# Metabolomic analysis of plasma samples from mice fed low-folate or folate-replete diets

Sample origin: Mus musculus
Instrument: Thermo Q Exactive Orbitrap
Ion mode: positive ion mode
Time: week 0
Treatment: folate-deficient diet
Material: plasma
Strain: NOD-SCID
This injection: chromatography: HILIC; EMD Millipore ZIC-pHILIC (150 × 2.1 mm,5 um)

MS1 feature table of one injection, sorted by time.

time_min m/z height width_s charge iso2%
6.86 148.060 1.3e5 16 - -
6.86 100.112 1.1e5 13 - -
6.86 447.346 1.1e5 19 - -
6.86 170.970 1.0e5 7 - -
6.88 754.217 5.6e5 14 1 19
6.88 241.998 4.4e5 13 - -
6.88 93.044 2.6e5 13 - -
6.88 230.113 2.0e5 13 - -
6.88 180.077 1.9e5 13 - -
6.88 243.996 1.6e5 13 - -
6.88 106.050 1.3e5 12 - -
6.88 94.052 1.3e5 8 - -
6.88 619.184 1.2e5 11 - -
6.90 140.047 1.0e6 14 1 -
6.90 235.080 4.8e5 52 - -
6.90 130.159 3.0e5 59 - -
6.90 286.076 2.7e5 15 - -
6.90 729.368 2.4e5 24 2 -
6.90 291.031 2.1e5 13 - -
6.90 332.929 2.1e5 14 - -
6.90 827.262 2.0e5 14 - -
6.90 302.121 1.5e5 13 - -
6.90 187.097 1.4e5 19 - -
6.90 180.102 1.4e5 20 - -
6.90 208.191 1.2e5 27 - -
6.90 146.977 9.8e4 12 - -
6.92 139.056 1.1e6 13 - -
6.92 280.139 6.2e5 16 - -
6.92 319.136 5.0e5 16 - -
6.92 139.095 4.9e5 11 - -
6.92 209.056 4.1e5 13 - -
6.92 172.116 3.1e5 72 - -
6.92 343.161 2.4e5 13 - -
6.92 236.149 1.4e5 13 - -
6.92 179.045 1.1e5 12 - -
6.92 283.032 1.1e5 11 - -
6.92 129.105 9.9e4 15 - -
6.92 794.603 9.8e4 15 - -
6.94 188.128 5.8e5 16 - -
6.94 405.199 1.8e5 24 - -
6.94 104.066 1.7e5 9 - -
6.96 201.087 9.8e5 15 - -
6.96 188.103 7.5e5 14 - -
6.96 159.076 6.7e5 13 - -
6.96 212.015 3.0e5 34 - -
6.96 104.043 2.2e5 12 - -
6.96 189.123 2.2e5 25 - -
6.96 105.068 1.8e5 9 - -
6.96 719.239 1.8e5 12 - -
6.96 234.918 1.6e5 47 - -
6.96 769.908 1.4e5 12 - -
6.96 272.076 1.3e5 8 - -
6.96 426.198 1.2e5 13 - -
6.96 190.098 1.1e5 15 - -
6.96 232.118 9.9e4 20 - -
6.98 218.113 5.8e5 14 - -
6.98 245.077 4.8e5 14 - -
6.98 240.095 4.6e5 14 - -
6.98 74.024 4.1e5 12 - -
6.98 187.058 3.9e5 8 - -
6.98 182.081 2.3e5 14 - -
6.98 985.475 2.2e5 8 - -
6.98 120.066 1.6e5 31 - -
6.98 763.263 1.5e5 11 - -
6.98 856.580 1.2e5 31 - -
7.00 128.953 1.7e5 27 - -
7.00 289.041 1.3e5 8 - -
7.02 768.656 4.0e5 33 - -
7.02 111.055 3.4e5 20 - -
7.02 198.124 2.5e5 15 - -
7.02 835.117 2.0e5 11 - -
7.02 212.114 1.0e5 12 - -
7.04 212.106 5.4e5 29 - -
7.04 272.150 1.1e5 13 - -
7.04 170.056 1.1e5 11 - -
7.04 854.984 9.9e4 6 - -
7.06 212.179 2.7e5 28 - -
7.06 378.085 2.0e5 15 - -
7.06 871.560 2.0e5 9 - -
7.06 781.376 1.4e5 7 - -
7.06 208.154 1.3e5 18 - -
7.08 166.072 8.3e5 13 - -
7.08 745.254 2.5e5 11 1 -
7.08 829.552 1.1e5 11 - -
7.10 212.011 2.3e5 14 - -
7.10 168.065 2.2e5 13 - -
7.10 341.174 2.2e5 12 - -
7.10 118.080 2.1e5 14 - -
7.10 781.406 1.2e5 11 - -
7.10 844.834 1.1e5 7 - -
7.12 871.275 4.9e5 28 - -
7.12 758.832 2.2e5 7 - -
7.12 178.107 2.1e5 14 - -
7.12 84.508 1.6e5 33 - -
7.12 90.066 1.2e5 8 - -
7.12 273.048 9.8e4 11 - -
7.13 870.703 1.1e6 33 - -
7.13 84.081 1.0e6 12 - -
7.13 870.416 6.8e5 31 - -
7.13 769.157 5.3e5 28 - -
